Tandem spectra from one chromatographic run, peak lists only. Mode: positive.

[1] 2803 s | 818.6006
  x=760.6301, intensity=34
  x=759.5546, intensity=261
  x=677.5603, intensity=106
  x=633.6524, intensity=169
  x=550.3407, intensity=163
  x=184.0092, intensity=1000

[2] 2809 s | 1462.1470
  x=1403.1407, intensity=55
  x=927.7572, intensity=71
  x=901.7046, intensity=62
  x=758.6371, intensity=129
  x=744.6328, intensity=1000
  x=732.6262, intensity=127
  x=718.6082, intensity=972

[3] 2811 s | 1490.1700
  x=1431.0656, intensity=92
  x=929.6534, intensity=95
  x=928.8030, intensity=64
  x=927.7361, intensity=56
  x=772.6538, intensity=84
  x=771.6760, intensity=67
  x=770.7043, intensity=57
  x=760.6177, intensity=155
  x=759.6426, intensity=134
  x=758.6120, intensity=114
  x=746.6260, intensity=1000
  x=745.6094, intensity=781
  x=744.6228, intensity=762
  x=720.6157, intensity=53
  x=719.5834, intensity=60
  x=718.6691, intensity=53

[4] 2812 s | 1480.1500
  x=1421.1406, intensity=145
  x=775.6777, intensity=125
  x=774.6145, intensity=157
  x=762.6204, intensity=594
  x=761.6900, intensity=1000
  x=760.5653, intensity=515
  x=746.6816, intensity=175
  x=745.7144, intensity=139
  x=744.7245, intensity=102
  x=736.6897, intensity=76
  x=735.6359, intensity=118
  x=734.5731, intensity=258
  x=733.5811, intensity=114
  x=732.6572, intensity=83
  x=720.6168, intensity=483
  x=719.5919, intensity=740
  x=718.5870, intensity=436
  x=706.6156, intensity=94

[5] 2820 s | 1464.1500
  x=1405.0643, intensity=86
  x=929.7852, intensity=82
  x=928.7649, intensity=38
  x=902.7560, intensity=52
  x=901.6771, intensity=57
  x=760.6858, intensity=117
  x=759.6431, intensity=64
  x=758.5944, intensity=33
  x=746.6348, intensity=1000
  x=745.6385, intensity=464
  x=744.6412, intensity=271
  x=734.7148, intensity=43
  x=733.7027, intensity=46
  x=732.6385, intensity=132
  x=720.6067, intensity=279
  x=719.5953, intensity=464
  x=718.5964, intensity=649

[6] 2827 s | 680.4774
  x=663.4772, intensity=104
  x=662.4209, intensity=81
  x=624.4417, intensity=1000
  x=623.4650, intensity=206
  x=568.3294, intensity=59
  x=567.4384, intensity=39
  x=557.5675, intensity=57
  x=535.5629, intensity=54
  x=184.1164, intensity=33

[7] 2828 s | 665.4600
  x=610.2194, intensity=41
  x=609.4037, intensity=1000
  x=608.4877, intensity=227
  x=553.3514, intensity=136
  x=552.3703, intensity=62

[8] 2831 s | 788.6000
  x=603.5836, intensity=141
  x=186.0246, intensity=76
  x=185.0466, intensity=244
  x=184.0359, intensity=1000

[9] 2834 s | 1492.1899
  x=1433.0824, intensity=81
  x=929.6646, intensity=79
  x=788.7206, intensity=37
  x=774.6099, intensity=308
  x=762.5997, intensity=39
  x=761.6815, intensity=33
  x=760.6484, intensity=232
  x=758.6860, intensity=37
  x=748.6049, intensity=195
  x=747.6245, intensity=287
  x=746.6147, intensity=1000
  x=745.6229, intensity=179
  x=744.5876, intensity=149
  x=732.6759, intensity=130
  x=718.5811, intensity=259

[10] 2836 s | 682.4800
  x=673.7289, intensity=215
  x=665.5950, intensity=484
  x=664.5872, intensity=182
  x=626.4426, intensity=198
  x=622.5970, intensity=49
  x=595.2349, intensity=92
  x=558.5854, intensity=394
  x=557.6637, intensity=57
  x=536.5453, intensity=568
  x=535.6572, intensity=107
  x=520.6616, intensity=260
  x=504.5655, intensity=159
  x=502.5373, intensity=1000
  x=490.7157, intensity=61
  x=345.2491, intensity=340
  x=333.3025, intensity=70
  x=264.2781, intensity=729
  x=147.0744, intensity=51

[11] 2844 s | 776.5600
  x=758.5683, intensity=140
  x=635.5553, intensity=35
  x=392.2825, intensity=1000
  x=390.2690, intensity=53
  x=385.2639, intensity=354
  x=184.0461, intensity=70

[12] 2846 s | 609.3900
  x=553.3323, intensity=199
  x=552.3328, intensity=40
  x=497.2699, intensity=1000
  x=496.2672, intensity=479
  x=495.2622, intensity=48
  x=441.2073, intensity=248
  x=440.2048, intensity=189
  x=439.2010, intensity=48

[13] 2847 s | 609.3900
  x=553.9358, intensity=50
  x=553.3084, intensity=1000
  x=552.3934, intensity=251
  x=497.2786, intensity=94
  x=496.2704, intensity=45
  x=355.0565, intensity=134

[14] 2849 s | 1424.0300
  x=1240.8693, intensity=70
  x=904.7173, intensity=154
  x=903.6862, intensity=226
  x=902.8906, intensity=208
  x=901.8995, intensity=329
  x=889.8179, intensity=154
  x=844.5178, intensity=59
  x=774.7881, intensity=86
  x=746.7080, intensity=64
  x=732.5840, intensity=236
  x=721.7787, intensity=62
  x=720.6168, intensity=575
  x=718.6491, intensity=1000
  x=706.6346, intensity=910
  x=705.5788, intensity=231
  x=692.4274, intensity=82
  x=690.7133, intensity=60
  x=678.5808, intensity=265

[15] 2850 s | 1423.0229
  x=931.6091, intensity=181
  x=929.7758, intensity=156
  x=903.7701, intensity=573
  x=901.6908, intensity=494
  x=746.6001, intensity=179
  x=744.5992, intensity=52
  x=732.9868, intensity=224
  x=720.6187, intensity=625
  x=719.4374, intensity=114
  x=718.5950, intensity=273
  x=716.7084, intensity=161
  x=705.5746, intensity=1000
  x=704.6054, intensity=399
  x=703.7623, intensity=192
  x=685.5865, intensity=108
  x=679.6351, intensity=210

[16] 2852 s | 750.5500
  x=732.5399, intensity=274
  x=609.5182, intensity=91
  x=392.2609, intensity=398
  x=390.2319, intensity=627
  x=387.2798, intensity=463
  x=365.2339, intensity=52
  x=364.2479, intensity=1000
  x=361.2287, intensity=158
  x=359.2344, intensity=124
  x=186.0161, intensity=39
  x=185.0125, intensity=49
  x=183.9842, intensity=106

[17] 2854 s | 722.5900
  x=679.4726, intensity=32
  x=663.4725, intensity=346
  x=364.2422, intensity=32
  x=186.0162, intensity=135
  x=185.0171, intensity=320
  x=184.0332, intensity=1000

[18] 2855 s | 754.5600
  x=736.5888, intensity=345
  x=695.4639, intensity=93
  x=613.5809, intensity=448
  x=392.2716, intensity=44
  x=391.2982, intensity=386
  x=390.2957, intensity=473
  x=389.3017, intensity=222
  x=366.2496, intensity=500
  x=365.2446, intensity=1000
  x=364.2682, intensity=749
  x=267.2527, intensity=32

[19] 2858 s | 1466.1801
  x=1407.1971, intensity=83
  x=929.7526, intensity=62
  x=903.6740, intensity=70
  x=760.6444, intensity=181
  x=748.6393, intensity=158
  x=747.6345, intensity=223
  x=746.6263, intensity=1000
  x=745.6533, intensity=41
  x=734.6283, intensity=140
  x=722.6896, intensity=31
  x=721.6704, intensity=68
  x=720.6252, intensity=932
  x=719.6201, intensity=117
  x=718.6440, intensity=69

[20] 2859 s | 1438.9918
  x=1379.9358, intensity=56
  x=903.7903, intensity=62
  x=902.7269, intensity=84
  x=901.6868, intensity=51
  x=747.6021, intensity=182
  x=746.6674, intensity=187
  x=735.6736, intensity=72
  x=734.6553, intensity=170
  x=733.6862, intensity=175
  x=732.7815, intensity=100
  x=721.6176, intensity=819
  x=720.6908, intensity=1000
  x=719.6757, intensity=539
  x=718.5886, intensity=565
  x=707.6859, intensity=46
  x=693.6007, intensity=46
  x=692.6687, intensity=92
  x=691.9595, intensity=42

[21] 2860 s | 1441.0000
  x=1382.2715, intensity=110
  x=904.7606, intensity=137
  x=903.7740, intensity=72
  x=736.8242, intensity=33
  x=735.6808, intensity=234
  x=734.6987, intensity=200
  x=733.6050, intensity=32
  x=723.6439, intensity=37
  x=722.7463, intensity=81
  x=721.6084, intensity=949
  x=720.6163, intensity=1000
  x=719.5532, intensity=36
  x=718.7277, intensity=48

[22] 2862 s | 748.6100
  x=385.2374, intensity=66
  x=364.2364, intensity=160
  x=186.0169, intensity=118
  x=185.0132, intensity=279
  x=184.0188, intensity=1000

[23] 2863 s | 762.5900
  x=577.5568, intensity=64
  x=378.2592, intensity=44
  x=186.0417, intensity=117
  x=185.0235, intensity=298
  x=184.0453, intensity=1000

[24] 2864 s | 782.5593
  x=723.5346, intensity=1000
  x=641.5936, intensity=385
  x=627.5975, intensity=890
  x=599.5349, intensity=176
  x=184.0665, intensity=746

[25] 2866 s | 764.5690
  x=746.6541, intensity=191
  x=663.4528, intensity=161
  x=623.5258, intensity=515
  x=609.5613, intensity=36
  x=579.5596, intensity=73
  x=406.4418, intensity=68
  x=404.3319, intensity=122
  x=392.3760, intensity=151
  x=387.2657, intensity=408
  x=378.2614, intensity=1000
  x=373.2507, intensity=47
  x=186.0087, intensity=113
  x=185.0005, intensity=37
  x=184.0073, intensity=189

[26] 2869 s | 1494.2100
  x=1435.1420, intensity=85
  x=931.7141, intensity=57
  x=930.7906, intensity=73
  x=929.7225, intensity=41
  x=774.6746, intensity=119
  x=773.6931, intensity=77
  x=772.6794, intensity=34
  x=762.6271, intensity=94
  x=761.6526, intensity=178
  x=760.6222, intensity=208
  x=748.6494, intensity=599
  x=747.6492, intensity=1000
  x=746.6524, intensity=626
  x=734.6116, intensity=119
  x=722.5841, intensity=36
  x=721.6519, intensity=59
  x=720.6442, intensity=148

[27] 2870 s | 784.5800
  x=725.5162, intensity=190
  x=724.5401, intensity=231
  x=643.5794, intensity=41
  x=629.5543, intensity=81
  x=600.4983, intensity=39
  x=184.9837, intensity=44
  x=184.0156, intensity=1000

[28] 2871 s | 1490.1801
  x=1431.1222, intensity=62
  x=929.7336, intensity=55
  x=927.7574, intensity=63
  x=772.6499, intensity=176
  x=770.4292, intensity=73
  x=760.6214, intensity=120
  x=758.7019, intensity=109
  x=746.6289, intensity=1000
  x=745.5999, intensity=33
  x=744.6276, intensity=577
  x=720.6632, intensity=73
  x=718.5977, intensity=96

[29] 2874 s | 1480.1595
  x=1421.1774, intensity=68
  x=943.7529, intensity=86
  x=903.7789, intensity=37
  x=774.7250, intensity=137
  x=762.7051, intensity=48
  x=761.6146, intensity=86
  x=760.6050, intensity=794
  x=748.7235, intensity=72
  x=747.6689, intensity=56
  x=746.6343, intensity=361
  x=734.6171, intensity=334
  x=733.6451, intensity=37
  x=720.6323, intensity=1000
  x=719.6774, intensity=57
  x=718.7153, intensity=33

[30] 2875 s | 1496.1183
  x=1437.2570, intensity=195
  x=776.6332, intensity=200
  x=775.6541, intensity=302
  x=774.5889, intensity=172
  x=762.6443, intensity=230
  x=761.6946, intensity=334
  x=760.6415, intensity=136
  x=750.6750, intensity=335
  x=749.6455, intensity=583
  x=748.6443, intensity=1000
  x=747.6302, intensity=836
  x=746.6879, intensity=221
  x=736.6787, intensity=161
  x=735.6615, intensity=251
  x=734.6202, intensity=138
  x=722.7021, intensity=266
  x=721.6692, intensity=284
  x=720.6824, intensity=309

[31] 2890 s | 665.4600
  x=553.3322, intensity=91
  x=552.3298, intensity=38
  x=497.2691, intensity=1000
  x=496.2663, intensity=701
  x=495.2641, intensity=110
  x=441.2068, intensity=529
  x=440.2043, intensity=581
  x=439.2005, intensity=174
  x=385.1445, intensity=127
  x=384.1416, intensity=179
  x=383.1377, intensity=77

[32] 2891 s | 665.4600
  x=610.0110, intensity=50
  x=609.3901, intensity=1000
  x=608.4632, intensity=229
  x=553.3539, intensity=134
  x=552.3572, intensity=61

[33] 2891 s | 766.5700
  x=723.4978, intensity=45
  x=707.5275, intensity=222
  x=626.1918, intensity=41
  x=625.5230, intensity=1000
  x=526.4128, intensity=35
  x=378.2696, intensity=34
  x=184.0082, intensity=304

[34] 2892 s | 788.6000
  x=603.5500, intensity=186
  x=186.0102, intensity=57
  x=185.0214, intensity=194
  x=184.0242, intensity=1000

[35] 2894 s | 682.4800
  x=673.7498, intensity=316
  x=665.5831, intensity=435
  x=664.6540, intensity=406
  x=626.3332, intensity=401
  x=594.9188, intensity=123
  x=584.6612, intensity=1000
  x=562.5591, intensity=932
  x=538.6645, intensity=102
  x=536.6854, intensity=156
  x=520.6256, intensity=249
  x=502.5008, intensity=700
  x=474.2849, intensity=89
  x=442.2278, intensity=260
  x=441.2507, intensity=244
  x=356.0330, intensity=96
  x=333.7203, intensity=102
  x=311.2839, intensity=193
  x=266.2036, intensity=108

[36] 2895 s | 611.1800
  x=419.9926, intensity=153
  x=401.9836, intensity=188
  x=400.9830, intensity=135
  x=356.0688, intensity=795
  x=355.0681, intensity=587
  x=300.0611, intensity=323
  x=299.0605, intensity=354
  x=286.0086, intensity=717
  x=285.0084, intensity=1000
  x=282.0506, intensity=169
  x=281.0504, intensity=258
  x=240.0947, intensity=146
  x=239.0938, intensity=260
  x=222.0839, intensity=262
  x=221.0835, intensity=526
  x=167.0548, intensity=171
  x=149.0442, intensity=451
  x=91.0572, intensity=235

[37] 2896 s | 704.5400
  x=366.2644, intensity=33
  x=365.2622, intensity=52
  x=364.2589, intensity=37
  x=341.2937, intensity=187
  x=340.2912, intensity=290
  x=339.2878, intensity=173
  x=267.2861, intensity=44
  x=266.2834, intensity=34
  x=185.0760, intensity=101
  x=184.0724, intensity=1000

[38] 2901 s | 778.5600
  x=760.5819, intensity=497
  x=637.5975, intensity=996
  x=418.3139, intensity=141
  x=415.3226, intensity=233
  x=394.3134, intensity=537
  x=393.2851, intensity=1000
  x=392.2927, intensity=867
  x=391.3601, intensity=39
  x=390.2855, intensity=882
  x=389.3317, intensity=357
  x=387.2941, intensity=317
  x=386.2825, intensity=384
  x=385.2677, intensity=193
  x=364.2494, intensity=421

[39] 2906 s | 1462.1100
  x=1403.2849, intensity=77
  x=942.7899, intensity=44
  x=927.5255, intensity=90
  x=885.7540, intensity=53
  x=771.4520, intensity=40
  x=769.5848, intensity=54
  x=760.6829, intensity=40
  x=758.7558, intensity=67
  x=746.6986, intensity=467
  x=745.6333, intensity=73
  x=744.6460, intensity=1000
  x=742.6072, intensity=239
  x=732.6953, intensity=157
  x=730.6329, intensity=56
  x=720.8109, intensity=85
  x=718.6219, intensity=958
  x=716.5988, intensity=217
  x=706.6755, intensity=41

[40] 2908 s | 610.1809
  x=498.2755, intensity=40
  x=497.2700, intensity=122
  x=496.2682, intensity=53
  x=418.9928, intensity=65
  x=415.0348, intensity=70
  x=400.9830, intensity=82
  x=355.0683, intensity=1000
  x=344.9748, intensity=58
  x=299.0605, intensity=204
  x=285.0085, intensity=345
  x=281.0497, intensity=120
  x=239.0939, intensity=128
  x=221.0834, intensity=235
  x=167.0544, intensity=46
  x=149.0441, intensity=120
  x=91.0570, intensity=40

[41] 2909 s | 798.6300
  x=755.4958, intensity=276
  x=739.4730, intensity=52
  x=664.4677, intensity=170
  x=657.5703, intensity=92
  x=186.0175, intensity=49
  x=185.0038, intensity=186
  x=184.0249, intensity=1000

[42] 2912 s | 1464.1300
  x=1405.1622, intensity=81
  x=929.7668, intensity=44
  x=903.6942, intensity=40
  x=901.7231, intensity=75
  x=760.6665, intensity=143
  x=758.6973, intensity=53
  x=746.6279, intensity=1000
  x=745.6746, intensity=32
  x=744.7125, intensity=293
  x=734.7540, intensity=46
  x=732.7122, intensity=135
  x=720.6365, intensity=427
  x=719.6033, intensity=42
  x=718.6133, intensity=664

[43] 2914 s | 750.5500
  x=732.5682, intensity=286
  x=707.5453, intensity=233
  x=609.5499, intensity=154
  x=392.2993, intensity=377
  x=390.2674, intensity=609
  x=387.2887, intensity=485
  x=365.3304, intensity=43
  x=364.2701, intensity=1000
  x=361.2740, intensity=181
  x=359.2735, intensity=92
  x=186.0461, intensity=62
  x=185.0296, intensity=57
  x=184.0746, intensity=151

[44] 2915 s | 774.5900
  x=731.5002, intensity=71
  x=390.2664, intensity=124
  x=385.2482, intensity=42
  x=186.1023, intensity=35
  x=184.9716, intensity=117
  x=184.0175, intensity=1000

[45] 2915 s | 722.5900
  x=186.0769, intensity=112
  x=185.0762, intensity=261
  x=184.0725, intensity=1000

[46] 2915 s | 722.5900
  x=663.4575, intensity=379
  x=364.2393, intensity=139
  x=359.2300, intensity=46
  x=186.0105, intensity=134
  x=185.0014, intensity=295
  x=184.0139, intensity=1000

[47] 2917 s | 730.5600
  x=392.2812, intensity=46
  x=391.2775, intensity=67
  x=390.2743, intensity=41
  x=341.2938, intensity=230
  x=340.2912, intensity=399
  x=339.2878, intensity=248
  x=293.3018, intensity=40
  x=184.0725, intensity=1000

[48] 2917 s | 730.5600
  x=712.5785, intensity=281
  x=589.5712, intensity=218
  x=392.2721, intensity=656
  x=391.2595, intensity=1000
  x=390.2721, intensity=587
  x=341.2656, intensity=122
  x=340.2705, intensity=204
  x=339.2540, intensity=139
  x=183.9906, intensity=183

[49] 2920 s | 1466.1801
  x=1407.1370, intensity=86
  x=929.7280, intensity=99
  x=903.6652, intensity=44
  x=760.5551, intensity=230
  x=748.6355, intensity=42
  x=747.6106, intensity=83
  x=746.5771, intensity=1000
  x=734.6076, intensity=177
  x=732.5074, intensity=36
  x=721.6151, intensity=50
  x=720.5917, intensity=902
  x=719.6063, intensity=42
  x=718.5560, intensity=35
  x=706.4973, intensity=64

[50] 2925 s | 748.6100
  x=730.5320, intensity=33
  x=385.2402, intensity=62
  x=364.2439, intensity=163
  x=186.0172, intensity=98
  x=185.0132, intensity=274
  x=184.0277, intensity=1000

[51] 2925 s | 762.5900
  x=186.0182, intensity=108
  x=185.0236, intensity=272
  x=184.0348, intensity=1000

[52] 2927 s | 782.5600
  x=723.5000, intensity=1000
  x=641.5768, intensity=718
  x=627.5284, intensity=229
  x=599.5103, intensity=194
  x=184.0234, intensity=695

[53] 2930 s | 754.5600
  x=736.6012, intensity=311
  x=695.5082, intensity=38
  x=613.5776, intensity=347
  x=394.3064, intensity=597
  x=393.3063, intensity=1000
  x=392.3155, intensity=641
  x=390.3210, intensity=31
  x=365.2643, intensity=40
  x=364.2609, intensity=37
  x=363.2741, intensity=168
  x=362.2742, intensity=269
  x=361.2767, intensity=151

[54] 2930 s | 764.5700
  x=387.2886, intensity=40
  x=280.2985, intensity=33
  x=187.0798, intensity=43
  x=186.0769, intensity=237
  x=185.0763, intensity=264
  x=184.0725, intensity=1000
  x=124.9994, intensity=37
  x=102.1273, intensity=393

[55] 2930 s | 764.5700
  x=746.5867, intensity=224
  x=705.5067, intensity=31
  x=623.5502, intensity=752
  x=579.4851, intensity=85
  x=406.3203, intensity=276
  x=404.3644, intensity=90
  x=392.3307, intensity=60
  x=387.2822, intensity=388
  x=378.2784, intensity=1000
  x=359.2690, intensity=63
  x=186.9524, intensity=36
  x=186.0158, intensity=143
  x=185.0342, intensity=136
  x=184.0360, intensity=436

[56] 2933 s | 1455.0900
  x=1396.1128, intensity=94
  x=945.5331, intensity=33
  x=918.7208, intensity=84
  x=760.7506, intensity=48
  x=749.6796, intensity=68
  x=748.8060, intensity=163
  x=747.8596, intensity=70
  x=746.8080, intensity=110
  x=735.6893, intensity=622
  x=734.7450, intensity=591
  x=734.1230, intensity=55
  x=723.7554, intensity=94
  x=722.6325, intensity=85
  x=721.6322, intensity=1000
  x=720.7087, intensity=888
  x=708.4584, intensity=86
  x=707.7616, intensity=43
  x=694.7336, intensity=65

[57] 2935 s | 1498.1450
  x=1480.9264, intensity=515
  x=1235.5859, intensity=712
  x=981.2277, intensity=791
  x=921.6943, intensity=371
  x=888.3197, intensity=518
  x=792.6255, intensity=866
  x=778.8411, intensity=434
  x=775.6812, intensity=666
  x=768.5889, intensity=636
  x=750.0513, intensity=456
  x=747.6887, intensity=1000
  x=738.5613, intensity=423
  x=735.6333, intensity=532
  x=720.5167, intensity=492
  x=718.6610, intensity=344
  x=605.6036, intensity=354
  x=604.6409, intensity=322
  x=349.0814, intensity=400

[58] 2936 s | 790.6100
  x=747.5092, intensity=78
  x=731.5075, intensity=33
  x=649.5440, intensity=224
  x=605.5800, intensity=667
  x=406.2939, intensity=81
  x=186.0229, intensity=76
  x=185.0326, intensity=213
  x=184.0231, intensity=1000

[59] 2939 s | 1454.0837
  x=1395.2012, intensity=100
  x=917.6783, intensity=74
  x=749.6921, intensity=72
  x=748.6854, intensity=194
  x=747.8557, intensity=164
  x=746.7316, intensity=98
  x=735.7116, intensity=73
  x=734.6981, intensity=725
  x=732.6198, intensity=81
  x=722.6617, intensity=149
  x=721.6694, intensity=114
  x=720.6277, intensity=1000
  x=708.6138, intensity=70
  x=707.6467, intensity=93
  x=706.5455, intensity=41
  x=694.6853, intensity=41
  x=693.7120, intensity=57
  x=692.6500, intensity=45

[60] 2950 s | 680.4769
  x=663.5753, intensity=256
  x=662.4918, intensity=633
  x=652.5130, intensity=65
  x=625.3718, intensity=41
  x=624.4075, intensity=1000
  x=623.5059, intensity=147
  x=620.7465, intensity=53
  x=609.3503, intensity=46
  x=608.3615, intensity=55
  x=583.5884, intensity=71
  x=568.5108, intensity=69
  x=567.8459, intensity=92
  x=539.6873, intensity=383
  x=538.6467, intensity=94
  x=495.3941, intensity=39
  x=440.1637, intensity=42
  x=279.3105, intensity=42
  x=184.0594, intensity=173

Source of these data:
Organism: Homo sapiens
Acquired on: LTQ Orbitrap Velos
Preparation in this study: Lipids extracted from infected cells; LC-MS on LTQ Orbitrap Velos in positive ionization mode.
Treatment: icSARS-CoV infection
Method: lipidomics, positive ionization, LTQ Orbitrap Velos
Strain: 2B4
Material: cells
Dose: MOI 5
Time: 0 h post-infection
Project: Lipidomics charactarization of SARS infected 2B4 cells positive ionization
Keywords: proteomics
